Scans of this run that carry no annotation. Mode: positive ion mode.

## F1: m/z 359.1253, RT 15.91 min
357.1470 = 71
341.0620 = 63
340.3360 = 22
327.0509 = 100
326.1573 = 22
301.2070 = 32
281.2648 = 23
268.0480 = 23
195.9659 = 23
161.0965 = 41
155.1028 = 26
155.0476 = 32
151.0629 = 25
132.0005 = 23

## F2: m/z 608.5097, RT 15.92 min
592.4482 = 8
591.4446 = 14
355.0650 = 13
311.2843 = 5
310.3080 = 3
310.2788 = 18
309.3330 = 3
309.3184 = 4
309.2777 = 100
299.0594 = 6
285.0105 = 4
239.0933 = 8
177.1121 = 3
167.0554 = 3

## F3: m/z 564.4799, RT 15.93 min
561.3964 = 2
548.4142 = 6
547.4453 = 3
547.4209 = 8
508.4060 = 2
311.2856 = 4
310.3320 = 2
310.2829 = 21
309.3018 = 11
309.2771 = 100
293.1696 = 2
209.1180 = 4
201.1124 = 2
177.1103 = 5

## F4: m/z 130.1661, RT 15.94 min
121.9672 = 100
88.1104 = 14
87.0531 = 22

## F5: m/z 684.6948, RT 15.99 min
667.6498 = 56
666.6442 = 40
666.6357 = 50
648.6299 = 36
429.0890 = 55
359.0274 = 57
310.3068 = 100
299.0599 = 35
292.2982 = 53
282.2784 = 75
265.2484 = 24
264.2715 = 32
239.0950 = 67
225.0447 = 26

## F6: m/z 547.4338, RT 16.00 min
381.0545 = 7
365.1933 = 10
324.1852 = 7
324.1479 = 15
323.1476 = 82
306.1430 = 20
305.1364 = 100
298.3480 = 6
211.0263 = 20
194.0169 = 8
193.0314 = 16
193.0139 = 99
165.0189 = 5
113.1295 = 6

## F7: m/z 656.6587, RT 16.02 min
656.6672 = 15
639.6128 = 35
638.6039 = 72
602.5708 = 11
310.3131 = 8
301.2954 = 10
300.2881 = 26
283.2842 = 18
282.2800 = 100
265.2553 = 24
264.2685 = 62
254.2841 = 10
252.2684 = 16
109.0993 = 9

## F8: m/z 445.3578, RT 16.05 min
445.3527 = 35
428.3481 = 38
427.3199 = 100
411.3282 = 45
410.3062 = 31
409.3212 = 23
409.3071 = 29
385.3140 = 23
327.0421 = 24
313.2478 = 25
271.2403 = 23
172.1176 = 31
159.1148 = 35
149.0242 = 48

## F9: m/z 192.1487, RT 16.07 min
167.9401 = 7
164.0962 = 7
149.9395 = 8
136.0982 = 7
135.0447 = 79
133.0654 = 100
122.0953 = 8
122.0310 = 12
107.0481 = 20
105.0693 = 45
103.0532 = 8
90.0448 = 9
89.0483 = 7
89.0381 = 6

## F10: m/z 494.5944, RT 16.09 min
455.3155 = 40
399.7917 = 29
395.1679 = 25
353.2596 = 33
331.7984 = 35
321.8108 = 40
298.3560 = 38
271.3236 = 24
270.3220 = 100
270.1599 = 27
268.2997 = 27
251.0419 = 42
242.2790 = 37
87.0438 = 36

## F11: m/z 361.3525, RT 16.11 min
343.1047 = 83
341.0706 = 53
313.0302 = 57
273.8789 = 53
245.1666 = 53
228.1689 = 64
209.0634 = 55
187.0960 = 53
163.0570 = 60
139.0464 = 59
127.0804 = 52
117.0870 = 100
89.0555 = 53
85.0636 = 52

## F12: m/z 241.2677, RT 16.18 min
241.2685 = 60
212.0823 = 48
191.0871 = 48
177.9554 = 100
171.1500 = 52
158.9624 = 50
148.0731 = 56
147.0559 = 50
142.1649 = 50
129.9490 = 44
112.0642 = 58
98.0690 = 75
81.0708 = 54
81.0583 = 58

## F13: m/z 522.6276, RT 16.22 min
520.5860 = 33
495.8253 = 62
494.8401 = 33
479.8361 = 41
459.1637 = 32
399.7873 = 34
399.0958 = 37
339.2910 = 71
299.3518 = 63
298.3533 = 34
270.3210 = 44
270.3083 = 100
190.9010 = 44
177.1098 = 35

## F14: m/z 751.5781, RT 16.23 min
751.5730 = 75
744.0477 = 36
569.3716 = 35
372.2907 = 47
370.9533 = 34
366.9455 = 41
313.7201 = 68
291.2091 = 46
285.3332 = 36
233.1705 = 50
175.1323 = 36
117.0889 = 66
115.0751 = 71
87.0419 = 100

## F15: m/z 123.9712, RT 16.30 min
122.0962 = 100
121.9713 = 10
121.9628 = 15
121.0853 = 13
105.0708 = 7
100.9505 = 9
95.0582 = 36
88.9602 = 6
88.9501 = 4

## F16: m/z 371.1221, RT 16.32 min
369.4296 = 100
369.3253 = 30
369.3011 = 29
368.4318 = 95
368.4154 = 44
355.0743 = 66
283.0390 = 21
268.9811 = 24
227.1261 = 35
172.1127 = 19
157.0823 = 18
137.0983 = 18
135.0821 = 20
101.0575 = 33

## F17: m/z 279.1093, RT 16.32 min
220.0710 = 11
219.0571 = 100
201.0512 = 28
183.0520 = 15
183.0337 = 17
173.0614 = 14
173.0512 = 15
171.0339 = 29
170.0264 = 10
150.0259 = 20
149.0247 = 80
122.0322 = 11
121.0381 = 11
96.0106 = 8

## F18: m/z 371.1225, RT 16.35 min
369.4236 = 85
369.2864 = 28
369.2014 = 32
368.4233 = 100
329.1722 = 22
324.3309 = 35
303.0146 = 31
285.0058 = 47
268.9736 = 28
257.9346 = 22
227.1288 = 74
197.0389 = 27
147.1128 = 22
101.0598 = 24

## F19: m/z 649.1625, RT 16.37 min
631.4261 = 43
615.5213 = 63
615.5042 = 44
483.1050 = 57
473.8602 = 42
357.1508 = 52
357.1390 = 65
337.2753 = 57
290.1501 = 43
261.2173 = 100
233.1717 = 52
218.1510 = 40
181.1574 = 41
130.0939 = 40

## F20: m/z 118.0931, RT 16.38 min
87.1002 = 100
83.9280 = 73

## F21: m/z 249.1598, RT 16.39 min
241.9815 = 100
225.9798 = 43
207.1003 = 47
196.9666 = 71
189.1137 = 47
185.0309 = 51
180.1061 = 46
175.1181 = 38
169.0676 = 37
165.0668 = 49
165.0019 = 46
158.0816 = 41
148.0750 = 40
114.8885 = 51

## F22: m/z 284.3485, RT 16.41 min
268.1207 = 61
266.0542 = 59
254.9194 = 59
240.2305 = 100
237.8684 = 82
236.8991 = 61
211.0580 = 66
184.9955 = 66
163.1783 = 75
149.0602 = 57
148.9780 = 66
101.0736 = 59
91.0543 = 64
87.0431 = 61

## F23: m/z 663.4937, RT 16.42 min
663.4860 = 46
607.4033 = 69
582.9855 = 37
495.2876 = 42
495.2549 = 100
383.1436 = 56
349.2646 = 40
312.2994 = 44
311.1356 = 48
233.1711 = 99
175.1353 = 84
133.0869 = 50
108.0860 = 38
87.0450 = 49

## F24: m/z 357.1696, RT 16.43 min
355.1433 = 66
341.0650 = 100
341.0452 = 39
327.0565 = 37
296.1574 = 40
277.7738 = 43
267.0289 = 39
265.0663 = 40
251.0335 = 37
229.0856 = 39
207.0563 = 54
142.1320 = 36
139.0482 = 47
123.1202 = 51

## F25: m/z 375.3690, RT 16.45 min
361.3310 = 92
297.2517 = 100
275.0506 = 87
267.0264 = 85
227.2350 = 82
216.0938 = 77
209.1187 = 87
200.1497 = 85
185.1892 = 90
178.9206 = 70
174.0158 = 72
107.9651 = 72
101.0752 = 70
95.1068 = 95

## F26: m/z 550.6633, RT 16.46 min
550.6674 = 80
548.6210 = 25
535.1174 = 18
531.4828 = 31
399.0973 = 30
300.0666 = 19
299.3450 = 41
298.3715 = 30
298.3473 = 100
276.2625 = 38
200.0630 = 18
142.9362 = 20
119.0840 = 27
99.0767 = 20

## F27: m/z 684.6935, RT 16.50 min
667.6381 = 26
666.6407 = 55
430.0939 = 23
429.0895 = 63
360.0321 = 23
359.0273 = 59
310.3086 = 51
300.2878 = 31
299.0582 = 32
292.2955 = 24
285.0080 = 27
282.2783 = 100
239.0961 = 60
167.0566 = 25

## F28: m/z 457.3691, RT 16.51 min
455.2406 = 18
441.3228 = 21
398.2566 = 17
363.2979 = 23
363.2289 = 56
357.1467 = 27
357.1406 = 18
345.2158 = 100
315.1783 = 31
251.0977 = 28
233.0918 = 20
179.1418 = 15
120.9652 = 45
91.0616 = 15

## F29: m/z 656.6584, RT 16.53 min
641.4888 = 8
639.6081 = 21
639.5118 = 18
638.6080 = 71
621.6058 = 7
620.5665 = 10
398.3631 = 10
300.2906 = 22
283.2831 = 19
282.2796 = 100
270.2768 = 7
265.2759 = 11
265.2624 = 12
264.2684 = 44

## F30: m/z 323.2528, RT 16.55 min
321.2384 = 58
321.0930 = 41
305.1475 = 41
279.0893 = 59
220.1793 = 49
219.0609 = 93
209.1232 = 39
201.0451 = 46
182.9689 = 56
177.0927 = 51
171.1080 = 61
149.0284 = 49
98.9815 = 100
97.1042 = 46

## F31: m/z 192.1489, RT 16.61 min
163.1255 = 12
135.0427 = 93
133.0691 = 57
133.0603 = 46
133.0578 = 32
122.0339 = 12
119.0757 = 10
107.0510 = 35
105.0690 = 100
105.0488 = 12
103.0516 = 10
91.0543 = 10
89.0382 = 13
79.0516 = 24

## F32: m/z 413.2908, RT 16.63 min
399.2473 = 4
395.3855 = 6
395.3309 = 7
385.0813 = 10
373.1176 = 5
319.1594 = 11
302.1465 = 17
301.1757 = 10
301.1399 = 100
301.1096 = 5
271.1510 = 17
189.0124 = 19
171.0039 = 8
133.0827 = 5

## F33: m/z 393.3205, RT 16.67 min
375.3464 = 3
299.2963 = 3
241.2505 = 3
195.1210 = 3
193.1430 = 2
183.2102 = 13
167.0345 = 15
150.0257 = 15
149.0228 = 100
141.1629 = 2
127.1474 = 6
121.0278 = 3
117.0903 = 5
85.1028 = 3

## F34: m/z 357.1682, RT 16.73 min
355.2980 = 11
355.2663 = 21
355.1967 = 18
355.1646 = 90
355.1515 = 100
341.0565 = 11
340.1694 = 11
327.0471 = 20
284.2508 = 12
251.1815 = 11
237.0522 = 13
205.1180 = 12
163.1352 = 12
142.9380 = 21

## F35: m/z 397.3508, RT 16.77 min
395.2986 = 17
376.1635 = 7
358.1422 = 14
357.1721 = 21
357.1453 = 100
356.9954 = 8
355.1829 = 7
355.1509 = 62
323.2334 = 6
232.1215 = 7
227.1250 = 6
196.1255 = 11
179.0783 = 6
111.1230 = 6

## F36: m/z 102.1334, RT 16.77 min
100.0834 = 100
100.0757 = 80

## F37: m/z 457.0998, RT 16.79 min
457.0974 = 34
455.4688 = 26
439.3680 = 39
415.1519 = 23
414.2832 = 35
389.1142 = 23
389.0834 = 45
373.1154 = 100
357.1507 = 54
357.1429 = 83
357.1383 = 44
315.1800 = 62
163.1079 = 23
93.0695 = 23

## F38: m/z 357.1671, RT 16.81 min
355.1795 = 9
355.1500 = 100
339.1966 = 8
338.3338 = 4
313.1115 = 4
304.9469 = 4
286.8790 = 4
282.1975 = 4
259.1308 = 4
213.1828 = 4
203.0666 = 4
191.0639 = 5
136.0625 = 5
115.0609 = 4

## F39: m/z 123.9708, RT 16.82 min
122.0949 = 100
121.9662 = 11
112.8971 = 7
108.0622 = 13
106.0837 = 15
83.0593 = 15
80.9385 = 15
74.0183 = 11

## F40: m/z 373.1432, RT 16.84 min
371.2718 = 30
371.1758 = 27
371.1413 = 52
357.1456 = 100
331.2530 = 17
268.9771 = 35
253.2079 = 48
235.1517 = 17
219.0631 = 16
171.1340 = 17
164.1026 = 17
150.9745 = 17
139.0699 = 17
123.9369 = 19

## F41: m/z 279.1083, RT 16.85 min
219.0558 = 66
213.0152 = 14
201.0422 = 19
183.0366 = 16
183.0269 = 24
173.0529 = 39
172.0886 = 15
171.0319 = 12
167.0362 = 15
149.0243 = 100
134.0681 = 12
133.0191 = 14
128.0643 = 13
121.0492 = 24

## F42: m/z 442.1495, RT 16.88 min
398.1732 = 14
376.1589 = 4
375.1506 = 14
374.1268 = 5
373.1858 = 7
373.1395 = 19
373.1207 = 38
373.1019 = 14
359.1739 = 4
358.1497 = 43
357.1453 = 100
356.1411 = 5
355.1517 = 7
107.9658 = 5

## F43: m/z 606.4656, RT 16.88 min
439.0881 = 24
373.1216 = 35
357.1463 = 100
355.1508 = 23
355.0663 = 66
313.7291 = 28
299.0621 = 27
284.7071 = 26
261.1679 = 29
233.1701 = 32
203.1271 = 32
175.1305 = 27
157.1247 = 25
87.0440 = 60

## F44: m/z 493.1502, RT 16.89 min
453.0999 = 12
435.0900 = 24
425.1544 = 11
425.1472 = 13
425.1263 = 25
375.1574 = 18
373.1110 = 12
358.1727 = 9
357.1479 = 100
325.1021 = 10
320.8048 = 10
270.3109 = 9
176.9745 = 8
158.9643 = 15

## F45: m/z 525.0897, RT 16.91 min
522.5989 = 27
496.8350 = 8
495.8566 = 5
495.8220 = 10
477.8132 = 4
398.1761 = 6
389.0941 = 6
375.1512 = 6
359.1345 = 7
358.1570 = 10
357.1471 = 100
322.8220 = 6
190.9055 = 10
107.9632 = 7

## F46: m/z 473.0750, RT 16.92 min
455.1497 = 17
439.1563 = 17
438.1521 = 35
438.1305 = 17
437.1452 = 100
429.1067 = 16
401.0600 = 14
389.0874 = 38
379.1010 = 17
377.0870 = 18
357.1522 = 43
302.9773 = 17
151.0191 = 14
91.0558 = 27

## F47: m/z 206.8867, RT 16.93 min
190.0812 = 15
149.0836 = 16
149.0606 = 100
147.0726 = 15
141.0682 = 11
131.0525 = 10
121.0617 = 17
119.0849 = 20
119.0490 = 13
107.0491 = 78
106.0648 = 12
104.0626 = 12
91.0543 = 24
78.0465 = 12

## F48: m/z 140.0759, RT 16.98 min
135.9678 = 27
135.9563 = 46
133.9724 = 26
117.9524 = 27
116.9879 = 44
116.9714 = 100
113.9650 = 25
107.0113 = 28
106.9473 = 31
104.0189 = 27
102.9584 = 30
97.0084 = 67
96.0421 = 25
93.0444 = 31

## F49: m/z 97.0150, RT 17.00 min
95.0038 = 63
94.9426 = 26
88.0213 = 49
87.0060 = 53
84.9450 = 100
71.0163 = 37

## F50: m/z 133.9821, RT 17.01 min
129.9316 = 24
121.9676 = 53
117.9585 = 90
116.9678 = 28
115.9666 = 37
114.0423 = 28
112.9092 = 38
106.0128 = 36
105.0378 = 100
98.0115 = 47
98.0016 = 44
92.9492 = 68
92.9012 = 38
91.9655 = 28

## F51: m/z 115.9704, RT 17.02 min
112.9666 = 67
112.0447 = 28
109.0135 = 32
106.0380 = 35
104.0189 = 32
102.9468 = 65
102.0038 = 31
100.0063 = 100
98.0160 = 35
95.0142 = 58
92.9477 = 33
90.9448 = 31
86.0065 = 31
74.9325 = 32

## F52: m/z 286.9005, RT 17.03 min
281.9099 = 43
266.9074 = 50
262.8949 = 43
254.8866 = 37
243.8994 = 48
238.8985 = 70
226.8866 = 100
225.8960 = 75
220.9040 = 40
215.8994 = 56
210.8808 = 39
209.8836 = 35
116.9711 = 39
84.9605 = 45

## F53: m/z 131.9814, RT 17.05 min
123.9642 = 22
121.9655 = 100
118.9721 = 13
118.0007 = 14
117.9599 = 21
117.9335 = 20
115.9658 = 75
113.9632 = 20
108.9134 = 37
107.0144 = 13
106.0144 = 12
102.9484 = 21
97.0099 = 42
90.9010 = 13

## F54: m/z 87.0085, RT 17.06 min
80.9371 = 59
72.9397 = 100

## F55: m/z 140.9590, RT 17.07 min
136.9535 = 83
131.9736 = 48
129.9525 = 32
119.9694 = 30
119.9509 = 100
118.9658 = 45
117.9608 = 54
116.9711 = 30
114.9443 = 25
114.0451 = 20
113.9671 = 33
101.9409 = 32
84.9373 = 22
83.9291 = 78

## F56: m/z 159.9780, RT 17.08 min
150.9535 = 37
148.9636 = 34
148.9568 = 34
136.9579 = 53
131.9761 = 100
131.9685 = 54
126.9665 = 35
125.9595 = 37
118.9417 = 39
117.9809 = 38
116.9760 = 71
115.9648 = 36
106.9880 = 32
102.9471 = 34

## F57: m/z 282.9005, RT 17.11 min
261.8824 = 23
259.8975 = 54
254.9072 = 23
254.8803 = 35
249.9151 = 33
239.9174 = 20
236.8811 = 100
235.8784 = 26
232.8991 = 33
231.9059 = 37
226.8895 = 56
224.8842 = 28
219.8842 = 28
209.8787 = 34

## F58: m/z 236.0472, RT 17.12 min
227.9904 = 37
204.9855 = 35
193.0293 = 55
180.8959 = 28
176.9848 = 100
175.0192 = 28
171.9762 = 35
169.9518 = 25
158.9698 = 49
155.9783 = 48
152.9966 = 28
135.9446 = 30
130.9807 = 29
125.0011 = 71

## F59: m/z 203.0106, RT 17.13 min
178.9965 = 43
177.9574 = 56
159.9700 = 63
136.9545 = 42
134.9754 = 35
133.9736 = 38
133.9532 = 33
132.9933 = 49
119.9736 = 34
118.9411 = 65
113.9629 = 59
112.9544 = 33
102.9475 = 49
84.9600 = 100

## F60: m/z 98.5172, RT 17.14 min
97.0108 = 100
96.0031 = 30
90.9463 = 24
90.0492 = 31
89.9398 = 30
89.9336 = 26
89.0280 = 38
87.0040 = 78
84.9472 = 39
80.9412 = 23
75.9430 = 28
74.9391 = 23
72.9410 = 31

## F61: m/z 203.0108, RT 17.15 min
179.0128 = 21
174.9827 = 25
165.0343 = 46
159.9706 = 100
149.9964 = 33
148.9878 = 37
141.9569 = 27
136.9520 = 32
132.9838 = 29
131.9778 = 22
118.9411 = 27
114.9551 = 42
113.9646 = 50
88.9677 = 24

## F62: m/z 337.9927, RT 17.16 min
296.9280 = 16
276.9071 = 17
276.8740 = 20
274.8534 = 16
274.8297 = 12
272.8727 = 27
272.8555 = 100
253.8773 = 23
226.8983 = 16
225.8838 = 13
216.8658 = 24
215.8953 = 17
197.8915 = 15
195.8738 = 12

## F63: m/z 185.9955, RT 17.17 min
150.9588 = 60
148.9613 = 100
136.9525 = 31
134.9612 = 67
132.9801 = 45
131.9738 = 60
118.9671 = 26
117.9816 = 65
117.9574 = 26
116.9704 = 91
116.9535 = 36
115.9617 = 29
114.9563 = 40
113.9631 = 47

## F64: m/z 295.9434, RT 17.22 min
288.1925 = 30
284.9248 = 38
271.8932 = 30
270.9242 = 46
266.9104 = 30
254.8951 = 59
253.8897 = 41
247.9650 = 39
244.9285 = 44
234.9088 = 48
232.9070 = 41
226.8883 = 100
197.8955 = 44
133.9565 = 31

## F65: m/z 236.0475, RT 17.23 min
200.0057 = 11
194.9966 = 25
194.9854 = 22
193.9864 = 16
180.9774 = 15
177.9807 = 14
176.9831 = 100
162.9691 = 13
158.9719 = 22
153.9571 = 27
149.9864 = 11
136.9526 = 23
135.9655 = 12
125.0013 = 28

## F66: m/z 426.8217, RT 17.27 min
385.7951 = 27
356.8000 = 25
354.8181 = 37
354.8063 = 36
336.8040 = 100
330.8366 = 24
330.8322 = 33
326.8181 = 32
319.8160 = 24
301.8073 = 39
237.8833 = 30
226.8906 = 76
215.8982 = 38
198.8985 = 29

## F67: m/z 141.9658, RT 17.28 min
136.9502 = 65
135.0590 = 51
134.9576 = 23
130.9404 = 33
128.9632 = 25
125.9629 = 24
116.9702 = 26
113.9762 = 52
113.9654 = 100
106.0144 = 24
97.9720 = 29
97.9644 = 29
90.9477 = 30
72.9371 = 28

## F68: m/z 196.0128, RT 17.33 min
194.1250 = 21
153.9686 = 8
146.9520 = 9
137.0463 = 8
135.0427 = 100
133.9423 = 9
129.9717 = 8
119.9559 = 9
118.9387 = 8
117.0381 = 9
113.9617 = 11
107.0873 = 8
107.0487 = 21
96.9429 = 8

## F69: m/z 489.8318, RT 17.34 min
449.2652 = 48
448.8052 = 63
411.8056 = 43
387.8107 = 45
364.8342 = 43
354.8307 = 43
336.7982 = 63
328.8224 = 47
285.8144 = 41
283.8013 = 63
226.8828 = 100
214.0240 = 43
198.8903 = 61
197.0238 = 44

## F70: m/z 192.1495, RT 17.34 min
187.9690 = 21
170.9178 = 18
135.0647 = 30
135.0569 = 29
135.0429 = 98
133.0627 = 100
123.9643 = 21
119.0740 = 17
107.0485 = 80
106.0711 = 17
105.0678 = 75
103.0568 = 30
89.0410 = 17
79.0586 = 19

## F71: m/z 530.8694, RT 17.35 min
507.8127 = 36
489.8011 = 100
446.8017 = 26
444.8035 = 33
426.7982 = 42
381.7967 = 39
354.8091 = 65
336.8141 = 49
336.7975 = 100
330.8091 = 28
303.8356 = 29
303.8219 = 29
285.8182 = 28
226.8933 = 33

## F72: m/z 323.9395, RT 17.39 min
281.8658 = 14
276.8831 = 23
256.8907 = 20
251.8897 = 51
226.8914 = 100
225.8900 = 16
224.9220 = 25
221.9189 = 30
215.9003 = 47
213.8841 = 20
198.8977 = 19
197.8897 = 27
180.8899 = 29
178.9656 = 14

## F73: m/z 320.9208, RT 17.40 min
282.8776 = 11
277.9001 = 11
254.8965 = 25
254.8840 = 28
238.9131 = 12
226.8931 = 100
224.8930 = 12
215.9001 = 48
213.8756 = 10
208.8835 = 26
200.8978 = 10
198.9028 = 17
197.8897 = 14
180.8875 = 18

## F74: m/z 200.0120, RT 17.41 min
177.9786 = 42
176.9852 = 21
174.0217 = 20
159.9677 = 100
148.9769 = 33
146.9557 = 15
141.9588 = 19
136.9533 = 33
132.9931 = 27
131.9731 = 49
128.9525 = 23
114.9855 = 26
113.9643 = 33
100.9695 = 20

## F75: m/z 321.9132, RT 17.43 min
298.8739 = 14
280.8657 = 30
258.8788 = 16
257.8894 = 12
256.8865 = 23
254.8905 = 19
251.8878 = 17
226.8921 = 100
215.9030 = 15
215.8949 = 22
208.8837 = 22
198.8976 = 21
197.8875 = 28
180.8921 = 13

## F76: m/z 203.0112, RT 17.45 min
176.9934 = 31
176.9837 = 48
162.9695 = 34
159.9681 = 84
158.9713 = 36
148.9885 = 36
148.9778 = 35
141.9597 = 33
136.9531 = 37
132.9959 = 45
131.9730 = 100
118.9433 = 53
113.9628 = 55
90.9448 = 64

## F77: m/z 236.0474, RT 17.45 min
198.9048 = 10
194.9938 = 15
176.9836 = 100
162.9624 = 13
159.9717 = 10
153.9579 = 12
152.9980 = 14
136.9541 = 9
135.9427 = 14
132.9921 = 15
125.0204 = 11
125.0007 = 15
106.9935 = 10
100.9674 = 9

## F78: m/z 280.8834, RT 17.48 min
279.0923 = 73
238.0492 = 36
219.0575 = 17
205.0125 = 29
180.0027 = 17
179.0009 = 43
177.9889 = 42
176.9843 = 19
162.9691 = 18
154.9592 = 24
153.9546 = 73
149.0212 = 100
136.9545 = 33
135.9442 = 41

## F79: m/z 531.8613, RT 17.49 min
507.8162 = 31
503.8325 = 21
490.8307 = 23
489.8026 = 100
472.7911 = 31
471.7946 = 33
427.8048 = 20
381.7930 = 46
354.8108 = 26
337.8109 = 20
336.8021 = 26
326.8207 = 28
318.7953 = 28
226.8917 = 38

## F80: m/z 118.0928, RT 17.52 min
114.9739 = 31
114.0418 = 40
113.9637 = 55
110.9601 = 34
108.9567 = 39
107.0192 = 37
106.9391 = 100
105.0384 = 75
99.0950 = 27
99.0614 = 19
96.0106 = 43
90.9433 = 39
72.9364 = 66

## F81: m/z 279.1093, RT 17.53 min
205.0182 = 12
202.9989 = 30
194.9939 = 32
178.9998 = 29
177.9865 = 17
176.9840 = 100
158.9754 = 19
154.9643 = 14
153.9549 = 49
149.0230 = 39
148.9896 = 13
136.9523 = 18
135.9444 = 20
118.9419 = 19

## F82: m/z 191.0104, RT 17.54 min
175.0411 = 21
165.9885 = 22
148.1066 = 26
133.0844 = 24
133.0631 = 49
131.9284 = 26
123.9625 = 23
121.9654 = 52
106.9891 = 23
106.0711 = 22
105.0692 = 100
103.0532 = 29
90.9127 = 22
81.0335 = 29

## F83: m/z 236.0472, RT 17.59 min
195.9990 = 28
194.9936 = 54
193.0303 = 39
178.9737 = 21
176.9844 = 100
175.9759 = 24
158.9726 = 96
152.9973 = 24
151.9825 = 16
148.9929 = 33
136.9906 = 24
136.9511 = 19
135.9571 = 26
125.0022 = 48

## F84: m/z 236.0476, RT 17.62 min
215.9386 = 10
213.9456 = 10
195.0145 = 20
194.9937 = 51
193.0296 = 17
179.0010 = 20
176.9842 = 100
175.0097 = 18
161.9883 = 12
158.9767 = 49
136.9533 = 18
135.9680 = 21
132.9951 = 12
125.0004 = 13

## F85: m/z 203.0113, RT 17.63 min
177.9534 = 22
176.9806 = 32
159.9682 = 100
155.9715 = 30
148.9921 = 21
136.9515 = 64
134.9701 = 19
132.9926 = 45
129.9543 = 18
118.9805 = 33
118.9419 = 56
113.9633 = 26
102.9483 = 27
89.9417 = 24

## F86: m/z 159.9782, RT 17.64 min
153.9553 = 25
150.9764 = 32
149.9830 = 26
148.9929 = 28
136.9542 = 100
131.9745 = 73
130.9894 = 25
125.0009 = 34
120.9556 = 24
118.9421 = 76
115.9971 = 22
113.9600 = 23
108.9935 = 34
100.9690 = 37

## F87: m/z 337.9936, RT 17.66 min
294.8966 = 27
282.8974 = 33
280.9105 = 40
276.8934 = 50
263.9007 = 33
254.8883 = 100
252.9146 = 43
252.8743 = 28
251.8983 = 31
251.8849 = 64
226.8918 = 87
215.9026 = 45
213.8863 = 34
212.8789 = 27

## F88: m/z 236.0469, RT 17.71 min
211.9405 = 15
194.9964 = 21
177.9812 = 14
176.9846 = 100
153.9515 = 14
152.9997 = 22
150.9557 = 14
135.9480 = 15
134.9870 = 15
118.9415 = 19
117.9570 = 14
108.9574 = 15
106.9900 = 14
100.9674 = 23

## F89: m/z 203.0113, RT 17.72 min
176.9819 = 100
160.9741 = 37
160.9618 = 29
159.9705 = 30
154.9664 = 30
144.9601 = 35
141.9588 = 49
136.9533 = 82
132.9908 = 30
131.9737 = 49
118.9411 = 62
114.9838 = 27
113.9647 = 37
90.9526 = 27

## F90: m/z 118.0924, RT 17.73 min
115.1282 = 30
113.9600 = 82
111.9848 = 91
107.9635 = 76
105.0394 = 94
99.9517 = 79
96.0091 = 100
72.9475 = 64

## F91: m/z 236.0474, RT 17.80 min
195.0220 = 12
194.9917 = 12
176.9862 = 100
175.0168 = 11
161.9798 = 15
158.9732 = 20
154.9599 = 18
132.9952 = 14
131.0017 = 9
130.9781 = 13
124.9998 = 19
120.9547 = 12
117.9569 = 16
106.9912 = 13
